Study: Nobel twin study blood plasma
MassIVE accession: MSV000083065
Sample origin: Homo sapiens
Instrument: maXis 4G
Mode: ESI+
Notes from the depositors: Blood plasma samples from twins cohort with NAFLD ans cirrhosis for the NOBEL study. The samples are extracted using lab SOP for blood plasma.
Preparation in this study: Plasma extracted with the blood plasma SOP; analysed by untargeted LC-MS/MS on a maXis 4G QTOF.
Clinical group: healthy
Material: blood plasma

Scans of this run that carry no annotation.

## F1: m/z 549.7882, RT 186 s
ProductMz = 549.7860 110.0707 173.1293 265.9803 271.1768 285.0004 324.1563 225.9740 288.2042 165.0746 334.9177 159.0936 340.1242 193.0417 84.0430 547.7859 367.1085 267.9844 341.1759 351.9891 175.1261 230.9166 387.0291 296.1534 375.3161 506.1165 143.0692 171.0523 178.0595 220.9858 481.2637 461.2560 465.0381 170.1015 241.0861 116.0747
Int. = 999 447 115 108 92 90 90 78 75 74 71 70 68 63 62 60 59 58 57 57 54 54 54 53 53 53 52 51 51 51 51 49 49 48 48 47

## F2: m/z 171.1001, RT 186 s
ProductMz = 171.0990 148.0428 104.0087 116.0476 116.0579 89.9380 114.9648 111.0142 142.1246 119.0583 107.9594 128.1142 135.0487 151.0555 126.0976 124.1098 153.0897 90.8998 148.0202 125.9676 129.0610 145.0475 139.0035 83.0790
Int. = 999 160 150 140 136 133 133 116 112 109 106 106 102 102 95 89 89 85 82 72 65 65 58 55

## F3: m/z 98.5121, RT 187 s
ProductMz = 87.0045 96.0091 85.0231 86.0161
Int. = 999 728 114 55

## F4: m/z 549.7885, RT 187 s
ProductMz = 549.7881 526.9838 471.0160 378.3411 200.9047 535.9590 497.0274 518.5238 527.9964 312.7883 112.0777 414.1584 478.2014 280.9961 368.1260 548.2401 406.0031 190.9679 188.0994 313.2127 237.0299 285.1370 271.1378 326.9367 410.1973 181.0665 224.1042 249.9221 315.0992 401.0665 516.2559 527.5262 199.0623 246.9170 269.1166 331.9341
Int. = 999 433 242 228 206 191 187 184 184 176 173 169 169 165 165 165 162 158 154 154 151 151 147 147 147 140 140 132 132 132 132 132 129 129 129 129

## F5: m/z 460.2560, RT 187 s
ProductMz = 460.2522 246.1359 270.2151 285.0822 189.0790 195.0388 268.9928 207.1159 263.0420 458.2778 102.0927 213.0963 272.1479 327.2062 248.0240 243.1532 212.1298 313.0364 377.0928 424.6970 86.1016 205.0883 226.1057 228.0644 247.1361 345.1072 84.0842 183.0770 265.0993 296.0380 364.2274 457.1291 136.9435 192.9288 195.9918 301.1103
Int. = 999 526 166 141 132 129 129 121 121 121 118 118 118 113 110 107 104 104 104 104 101 101 101 101 101 98 96 93 93 93 93 93 90 90 87 87

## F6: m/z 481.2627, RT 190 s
ProductMz = 481.2676 203.0689 289.0764 213.0905 368.0009 100.0726 110.0700 270.9604 476.9745 261.0217 158.0303 239.0164 187.0745 278.0141 297.0317 214.0992 263.1465 328.9124 433.1217 97.0620 407.0437 86.0990 200.0988 277.1834 142.9458 244.9706 249.1174 435.2642 143.0521 161.0567 235.0726 245.1546 280.0503 413.5090 147.0749 277.0370
Int. = 999 206 169 143 130 127 124 122 116 114 111 108 103 100 100 98 98 98 98 95 95 92 92 90 87 85 85 85 82 82 82 82 82 82 79 79

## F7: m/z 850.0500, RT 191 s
ProductMz = 807.9955 809.0331 850.0436 228.9117 275.0609 809.0068 267.1005 327.9951 317.9354 143.0814 245.9385 702.0955 320.7550 232.9288 246.9243 413.1036 685.1555 675.9811 247.9412 293.0245 346.9782 407.0149 451.9475 693.2682 260.9827 547.7441 693.3698 285.1556 367.1667 599.0354 660.9988 816.3140 543.9969 581.1759 217.0147 435.9464
Int. = 999 197 195 172 134 134 130 125 121 118 118 111 107 104 104 104 104 102 100 100 90 88 83 83 81 81 81 79 79 79 79 79 74 74 72 70

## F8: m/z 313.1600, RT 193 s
ProductMz = 120.0823 313.1626 170.0778 130.0652 311.2029 270.0818 121.0843 204.0453 166.0882 258.0443 297.1347 311.2635 311.0074 241.0780 84.0819 227.0315 311.1522 84.9582 83.0112 163.0724 113.9635 183.0194 195.1285 160.0738 161.0352 198.1111 293.1147 139.0370 158.0635 170.9714 192.9498 195.0842 295.1079 253.1457 76.0615 229.0701
Int. = 999 838 363 180 178 163 149 144 134 134 129 127 122 110 107 107 97 95 93 88 85 85 85 83 83 83 80 78 78 78 78 78 76 73 71 71

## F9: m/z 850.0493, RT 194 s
ProductMz = 807.9953 809.0064 299.9222 543.9636 563.9697 163.0430 338.0306 733.7839 207.8935 672.3608 212.9200 285.0942 675.9808 241.9579 419.0509 680.9696 312.7697 433.0813 678.9478 812.0012 149.0739 178.0473 345.0020 786.6030 807.8359 86.0912 175.9895 436.9314 173.9875 203.0507 282.0789 320.9214 497.0603 539.1267 667.6409 775.2074
Int. = 999 147 135 123 92 75 75 75 71 59 58 58 58 56 56 56 55 55 53 53 52 52 52 52 52 50 50 50 49 49 49 49 49 49 49 49

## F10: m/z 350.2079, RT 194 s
ProductMz = 350.2047 202.1067 145.0528 216.1215 243.1501 82.0699 143.0977 216.0389 193.1404 239.0717 308.0830 203.1084 137.0872 230.1388 256.1266 217.0363 203.0196 326.0452 291.0232 159.0486 284.1889 124.0882 207.1052 104.1062 84.0816 154.0899 293.1260 135.1162 172.9874 296.1172 252.0828 179.1093 228.0012 101.0560 228.0389 262.0389
Int. = 999 900 309 266 241 216 204 179 173 161 161 158 152 152 148 145 142 142 136 133 130 124 124 118 114 114 114 111 111 108 105 102 102 99 99 99

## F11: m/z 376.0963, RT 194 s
ProductMz = 149.0715 228.0340 181.0722 179.0273 198.0762 229.0428 211.0274 210.0204 163.0578 180.0636 230.0282 134.0500 177.9974 166.0486 151.0684 150.0751 150.0539 152.0193 135.0671 152.0704 168.0641 107.0724 280.0803 265.1157
Int. = 999 592 198 169 142 109 88 67 46 46 46 43 37 36 35 33 32 31 29 29 28 22 22 21

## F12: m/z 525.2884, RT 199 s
ProductMz = 525.2853 517.8929 416.0966 277.1036 168.1293 211.0654 175.0369 324.1281 461.1538 224.1707 263.0870 145.1048 504.3506 97.0651 359.1056 410.0543 281.0494 292.1372 147.0761 329.1583 412.4769 439.9554 312.1156 337.0674 271.0640 303.0262 348.0298 367.0561 101.0708 256.9871 157.1200 245.0619 319.1001 354.9768 120.0830 151.0719
Int. = 999 194 187 175 150 144 140 140 140 134 134 131 128 125 125 122 119 119 115 115 115 115 112 112 109 109 109 109 103 103 100 100 100 100 97 97

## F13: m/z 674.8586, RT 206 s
ProductMz = 674.8571 609.8129 544.3148 130.0653 159.0941 479.2680 235.1147 317.1107 352.1762 455.2486 277.1403 113.0700 496.5897 536.1625 371.1788 421.6689 595.3272 245.1871 255.0352 575.9793 173.1377 234.9856 483.1347 517.7561 666.3122 523.3839 603.2881 286.1618 416.2151 599.7558 601.0904 307.0284 467.0716 99.9510 103.0387 516.5345
Int. = 999 311 289 273 243 232 224 213 194 190 186 171 171 171 167 167 167 163 163 163 160 160 160 160 160 152 152 148 148 148 148 144 144 140 140 140

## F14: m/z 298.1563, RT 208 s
ProductMz = 298.1554 283.1310 271.1418 240.1125 102.0956 268.1109 283.1035 117.0677 212.1307 202.1077 266.1324 116.0665 251.1338 283.0319 137.0534 226.1066 172.0603 248.9734 167.0802 217.0947 253.1556 117.0817 165.0527 194.9476 199.1224 213.0043 239.0892 246.1197 254.0926 136.0787 143.0113 219.0774 261.1040 282.1242 155.1366 242.1378
Int. = 999 230 164 129 109 91 88 87 85 79 79 65 61 61 58 58 55 55 54 54 54 52 52 52 52 52 52 52 50 49 49 49 49 49 47 47

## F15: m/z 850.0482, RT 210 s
ProductMz = 808.0006 809.0043 274.0987 413.2396 675.9771 521.7872 297.1500 325.1253 299.9314 359.9498 412.2245 197.1361 120.0446 223.9329 226.1268 256.9272 543.9840 546.9404 737.4174 811.0086 439.9896 508.7782 413.9836 584.1415 334.9135 407.1720 250.9116 568.3237 227.0646 503.1147 529.7294 836.2140 129.1014 508.9303 648.4670 796.8785
Int. = 999 144 133 115 85 79 75 75 74 68 68 66 64 64 64 64 63 63 63 63 62 62 60 60 59 59 58 55 54 51 51 51 50 50 50 50

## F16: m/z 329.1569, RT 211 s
ProductMz = 329.1565 85.0280 181.0879 183.0612 80.0274 173.0616 319.8647 255.1239 257.1534 115.0656 231.0289 167.1051 109.0750 143.0945 156.1081 278.1357 198.0335 203.0641 237.0984 140.0789 221.0816 123.1174 171.0991 184.9690 255.0874 166.0548 291.1140 203.1132 257.1108 125.0341 223.1023 256.0802 299.0275 134.0610 143.0383 145.0513
Int. = 999 285 223 183 179 161 161 157 154 146 146 143 135 135 135 135 132 132 132 128 124 121 121 121 121 117 117 113 113 110 110 106 102 99 99 99

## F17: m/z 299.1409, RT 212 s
ProductMz = 299.1383 254.1181 223.0950 212.1291 123.0802 239.1141 210.0845 240.1216 256.1255 226.1088 107.0875 197.1080 225.0943 255.1166 297.1451 237.0982 153.0219 223.0183 270.8864 222.0938 227.1125 150.0906 239.0276 123.1156 207.1752 85.0613 191.1031 203.0850 226.0779 230.1041 169.0851 215.0220 253.0735 137.0585 182.0564 206.1168
Int. = 999 142 135 128 125 121 119 112 110 109 96 96 89 87 80 78 77 77 75 73 73 71 71 69 68 66 66 66 66 66 64 64 64 62 61 61

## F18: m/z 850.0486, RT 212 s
ProductMz = 807.9988 850.0583 413.2319 807.9126 274.0999 298.9284 216.9575 101.0665 245.9307 832.4201 379.2028 809.0161 259.9484 633.1360 479.0678 485.0867 131.0872 290.9364 402.0244 204.0881 247.9304 484.5144 648.0328 190.8434 692.1694 677.4872 661.9448 710.3641 715.6411 738.4897 193.0225 324.1550 533.2045 555.3121 203.0652 224.1275
Int. = 999 368 260 183 156 154 138 135 135 135 132 122 114 111 109 109 106 106 106 103 103 103 103 101 101 98 95 95 95 95 93 93 93 93 90 90

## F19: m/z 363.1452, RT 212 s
ProductMz = 159.1177 86.0973 141.0213 132.1027 157.1205 239.1020 363.1421 167.0603 76.0406 247.1952 231.0464 159.0950 328.1460 97.0644 256.1364 83.0508 84.0407 117.0684 190.0397 226.1083 327.1987 189.0189 115.0414 159.0305 322.0665 223.9578 290.2043 112.0886 199.1126 249.1110 268.1042 160.1180 281.1358 189.0544 202.1140 128.0612
Int. = 999 352 164 133 94 85 85 80 74 74 71 69 69 67 67 66 66 66 66 66 66 64 62 62 62 61 61 59 59 59 59 57 57 56 56 54

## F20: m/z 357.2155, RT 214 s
ProductMz = 250.1534 357.2149 216.1238 202.1081 123.1173 143.0962 145.0489 81.0679 159.0660 217.1269 242.1423 99.0442 115.0382 102.0903 184.1281 228.1203 87.0457 324.2137 251.1619 156.1054 130.0651 183.1032 245.1472 84.0820 176.0913 263.1749 284.1847
Int. = 999 736 455 269 238 228 138 80 77 67 53 50 44 42 41 39 34 34 32 31 30 29 29 25 23 22 21

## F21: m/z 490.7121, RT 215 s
ProductMz = 490.7121 119.0873 354.8282 481.7085 317.1180 190.0586 313.1036 463.1437 252.1361 322.0574 318.1764 357.9261 130.0643 198.0002 434.1756 81.0325 253.0644 421.1540 431.2534 449.0506 347.1292 118.0852 127.0370 451.1635 132.0829 368.1767 419.6858 139.0773 475.5714 489.1722 86.0978 202.0517 283.1072 214.0206 215.0473 219.0880
Int. = 999 169 169 153 125 120 120 113 110 110 108 108 106 106 106 103 103 101 101 101 99 96 96 96 94 94 94 92 92 92 89 89 89 87 87 87

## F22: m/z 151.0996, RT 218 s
ProductMz = 151.0977 136.0746 117.0567 128.0219 129.0220 149.0963 132.9394 118.9646 121.0879 108.0783 133.0069 131.0660 142.0119
Int. = 999 788 172 109 106 100 97 94 94 91 81 60 48

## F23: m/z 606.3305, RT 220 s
ProductMz = 606.3287 86.0978 159.0905 540.7854 531.7790 225.1699 130.0636 484.7365 407.2540 593.3317 484.2343 541.2883 361.6891 475.2292 532.2751 475.7370 242.1994 485.2362 390.2280 173.1260 87.0989 541.7865 346.2374 441.2317 597.8297 184.0714 325.1364 513.2125 297.1671 296.1509 406.2070 379.2643 305.0918 527.2756 417.2017 104.1107
Int. = 999 185 162 119 109 107 101 98 96 93 91 88 81 75 75 71 64 60 54 52 49 47 41 41 40 36 35 33 33 32 30 27 26 26 26 25

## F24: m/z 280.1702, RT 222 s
ProductMz = 262.1609 215.0841 216.0915 231.1189 280.1664 263.1635 191.0857 205.1045 232.1188 202.1084 171.1245 208.0255 244.0707 207.1037 228.1226 208.9348 153.0455 203.0923 255.1139 86.0984 169.0379 221.0842 202.1551 247.0355 262.0647 83.0818 213.1064 195.0481 165.0873 204.0841 115.0525 130.9968 218.1662 153.0731 263.2381 178.1231
Int. = 999 563 351 329 202 166 152 100 98 64 59 59 58 55 54 53 51 51 51 50 49 49 46 46 45 44 44 42 41 41 40 40 40 39 39 37

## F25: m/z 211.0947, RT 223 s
ProductMz = 211.0954 154.9664 169.0434 82.9827 152.0067 151.1105 187.0074 113.0274 209.0543 99.0871 105.0687 177.0886 168.9414 195.0790
Int. = 999 195 190 182 169 165 144 140 135 131 131 119 102 51

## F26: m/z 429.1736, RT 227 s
ProductMz = 253.1400 429.1737 191.1061 254.1435 215.1062 183.0944 137.0634 284.8576 273.1328 223.8991 221.0824 269.1407 344.1199 171.1125 173.0956 255.1474 279.1126 255.0553 132.0515 242.7590 251.1249 254.1085 281.0348 377.1235 260.9552 268.0199 274.9485 404.9557 288.9245 331.1350 380.1366 117.0655 197.0734 198.1790 204.1460 288.1120
Int. = 999 661 207 89 85 83 72 69 65 64 60 60 60 58 58 57 56 54 52 52 52 52 50 50 49 49 49 49 47 47 47 46 46 46 46 46

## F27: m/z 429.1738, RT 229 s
ProductMz = 429.1738 253.1412 255.0655 255.1468 427.2353 235.1590 391.1584 277.0967 185.0358 254.1472 184.1313 345.1626 249.1034 95.0869 141.0211 329.1654 287.1351 167.0337 187.0663 427.1797 304.1110 133.0992 135.1158 128.0607 375.1299 271.0966 303.1855 294.1317 409.1287 123.0106 170.0910 250.1183 385.1288 115.0743 163.0670 239.0655
Int. = 999 771 130 100 81 66 63 61 58 58 56 56 55 50 50 48 47 46 46 46 45 43 43 42 42 41 40 39 39 36 36 36 35 34 34 34

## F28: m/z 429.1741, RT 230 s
ProductMz = 429.1745 253.1417 254.1448 255.0927 173.1302 295.1070 271.1477 269.1287 277.0665 205.0329 371.1827 123.0591 391.1070 399.0901 161.0738 189.0339 198.0192 200.0779 363.2294 86.0950 127.0520 132.9098 139.0009 225.1010 299.1380 208.1110 249.0287 300.1355 196.0580 219.0461 247.0297 321.8997 383.9934 410.1949 185.0202 367.2686
Int. = 999 538 175 172 146 143 137 127 127 124 121 115 115 115 111 111 108 108 105 102 102 102 102 102 102 99 99 99 95 92 92 92 92 92 89 89

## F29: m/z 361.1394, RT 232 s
ProductMz = 343.1270 361.1363 299.1364 301.1211 273.1299 283.1047 333.1483 159.1160 227.0812 300.1512 184.1337 200.0963 228.0911 199.0928 274.1303 182.0973 250.1516 101.0789 325.1213 312.7157 198.0835 297.1286 108.0867 227.1142 305.1369 226.1039 245.0449 145.0835 167.0827 213.1010 265.0732 315.1571 316.1162 150.0532 242.0973 300.1819
Int. = 999 926 719 626 487 422 404 353 277 270 204 204 197 187 187 180 180 176 176 173 169 166 149 149 149 145 145 142 138 138 138 138 138 135 135 131

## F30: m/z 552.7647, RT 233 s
ProductMz = 86.0958 132.1035 245.1914 478.2102 152.0827 421.6674 422.6783 180.0782 451.1811 507.4989 413.1672 155.1177 421.9520 173.1233 122.0946 277.1512 314.2022 358.0962 478.7082 498.4844 134.0753 340.1667 450.1093 261.1157 136.9237 200.0964 355.0754 201.1250 375.1515 206.0886 275.0714 281.0190 87.0906 504.1414 543.6290 544.0884
Int. = 999 362 311 178 158 158 136 117 117 102 90 88 88 85 83 83 82 82 80 78 76 76 76 75 71 71 71 70 70 68 66 66 65 65 65 65

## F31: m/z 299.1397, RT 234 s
ProductMz = 299.1414 196.0970 239.1194 240.1352 170.0998 206.0827 211.1208 193.1245 257.2479 285.0263 251.0600 183.0672 113.0542 178.0307 280.1693 132.0839 182.1043 184.8878 120.0816 165.0923 185.0878 107.0857 212.1257 237.0819 257.1338 189.0392 227.1165 257.0275 177.0604 210.0827 213.0977 254.1360 183.0955 200.0858 210.1215 120.0433
Int. = 999 110 109 99 81 81 80 69 68 68 60 59 55 54 54 51 51 48 47 47 47 45 45 45 45 44 44 44 43 43 43 43 42 42 42 41

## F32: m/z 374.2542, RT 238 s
ProductMz = 374.2553 297.1687 197.0800 195.0873 192.9896 171.1212 331.1106 337.9982 216.0565 276.0705 143.1427 152.0778 154.9512 161.0181 171.1404 95.0477 167.0044 224.0433 371.2084 107.0866 209.0942 299.1138 321.1786 95.0852 147.1250 215.1079 357.1057 331.1704 127.1147 150.0646 153.0873 131.9575 199.1310 315.2085 372.6907 98.9773
Int. = 999 134 130 123 109 99 99 90 86 84 82 80 80 78 78 76 76 76 76 74 74 74 74 72 72 72 72 70 68 68 68 64 64 64 60 56

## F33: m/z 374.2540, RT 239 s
ProductMz = 374.2547 177.0899 277.1433 184.1366 359.1511 309.9596 155.1109 285.1212 104.0703 127.1598 171.1189 272.9655 167.1128 283.1505 135.1229 254.1557 153.1274 211.0568 185.0998 168.0721 212.1370 215.0959 267.1193 109.0983 135.0822 149.0177 207.0313 240.0881 254.9937 275.1368 360.2388 303.1378 217.0857 273.0877 309.7769 81.0638
Int. = 999 266 228 190 190 186 178 156 152 152 148 148 144 144 141 141 137 137 133 129 129 129 129 122 122 122 122 122 122 122 122 118 114 110 110 106

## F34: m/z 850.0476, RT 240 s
ProductMz = 807.9974 809.0012 850.0429 247.9289 810.0001 393.1409 248.9397 299.9328 468.1592 677.2662 95.0742 713.6661 214.0959 392.2023 810.4034 449.2329 233.1431 575.2222 307.0695 793.2322 189.1191 443.2623 444.1169 122.0689 805.9130 263.1327 296.9303 452.9308 154.9994 360.1947 133.1441 171.1016 340.8560 701.2267 268.1121 543.9593
Int. = 999 325 304 166 148 108 106 102 102 102 100 96 94 94 92 90 87 85 83 83 81 81 81 79 79 77 77 77 75 75 73 73 73 73 71 71

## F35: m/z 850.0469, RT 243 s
ProductMz = 807.9991 850.0422 809.0024 431.9400 257.1328 635.9789 227.9300 443.9984 240.9025 297.9249 749.7402 311.0457 198.0339 155.0300 459.3233 543.2756 554.2260 794.8687 762.4216 795.1788 356.1813 743.7632 754.6284 808.9332 280.1367 291.0571 323.1674 351.0284 516.0470 144.0621 353.1622 704.1658 335.0030 663.1929 299.9236 329.9819
Int. = 999 191 159 84 72 67 65 65 64 64 62 61 60 58 58 58 58 58 57 57 54 54 54 54 52 52 52 52 52 51 51 51 50 50 48 48

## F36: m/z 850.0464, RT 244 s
ProductMz = 808.0045 299.9215 809.0166 255.2131 675.9839 850.0386 114.9821 831.4873 361.1639 432.2106 357.0401 511.1580 266.9734 605.5836 841.9113 228.1098 449.1274 507.0558 543.9624 125.9920 284.1594 379.0421 278.0535 388.9267 407.0187 674.8634 142.0826 167.0801 273.1073 409.9437 418.9955 809.7819 186.1279 228.9100 310.0227 346.0399
Int. = 999 154 136 123 113 93 88 71 70 68 66 66 65 65 65 61 61 61 61 60 60 60 58 58 58 58 56 56 56 56 56 56 55 55 55 55

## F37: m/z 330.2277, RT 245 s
ProductMz = 330.2308 226.0720 301.1219 255.1109 241.0918 109.1028 240.0918 328.1167 283.1080 115.0401 213.1037 261.8387 301.0892 166.0735 168.0650 158.0679 183.0588 107.0883 281.1145 84.0798 130.0560 182.0600 275.0693 225.0630 258.0621 319.3131 159.1137 269.1435 275.1216 215.1391 312.0791 141.0116 150.0897 243.0857 183.0946 223.9642
Int. = 999 444 378 357 328 253 233 199 177 147 139 114 106 96 96 93 93 89 89 85 85 83 83 81 81 81 79 77 75 73 73 71 71 71 67 67

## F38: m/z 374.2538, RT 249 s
ProductMz = 374.2543 149.0695 166.0868 230.0494 144.1029 135.1151 127.1100 119.0848 205.0975 123.0684 134.0474 230.1139 245.1386 136.0785 293.0659 273.1669 172.9510 203.0863 132.0983 162.1165 227.0824 231.1012 357.1409 149.1295 184.0923 297.1720 241.1105 188.0333 145.0346 80.0486 116.0631 213.0975 134.0908 329.0240 95.0483 175.0767
Int. = 999 553 191 145 126 117 106 97 97 90 85 85 84 81 69 68 67 67 64 60 60 60 58 56 55 55 54 51 50 48 48 48 47 47 46 46

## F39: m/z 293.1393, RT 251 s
ProductMz = 199.1245 285.1256 227.1180 211.0856 173.0986 239.1216 258.1280 213.1015 183.0925 185.1090 225.1034 276.1763 286.1326 197.1062 284.1321 271.1179 276.1160 216.0928 191.1107 287.1369 146.0563 269.1337 212.1244 240.1198 272.1111 215.0262 143.9525 263.1219 189.0228 98.9902 145.1069 207.0884 209.0291 271.0837 174.9234 253.1288
Int. = 999 920 772 606 528 462 445 423 414 393 393 393 393 375 366 358 358 323 319 297 257 249 236 227 227 218 209 209 205 201 196 196 192 192 188 188

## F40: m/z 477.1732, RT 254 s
ProductMz = 477.1734 301.1399 281.2305 302.1440 255.2184 264.0528 183.1415 293.1145 358.1739 475.2273 283.1005 390.0617 254.1445 374.0577 281.1643 282.0757 288.1614 364.0604 462.1476 90.0595 232.1595 283.2446 300.2401 398.0426 86.0985 329.0354 291.1252 130.9998 190.9603 324.0443 326.6516 225.1693 243.1340 244.0547 280.1529 393.1831
Int. = 999 183 82 57 55 55 42 41 40 40 39 39 38 38 38 38 37 37 37 36 36 35 35 35 34 34 33 33 33 33 33 31 31 31 31 31
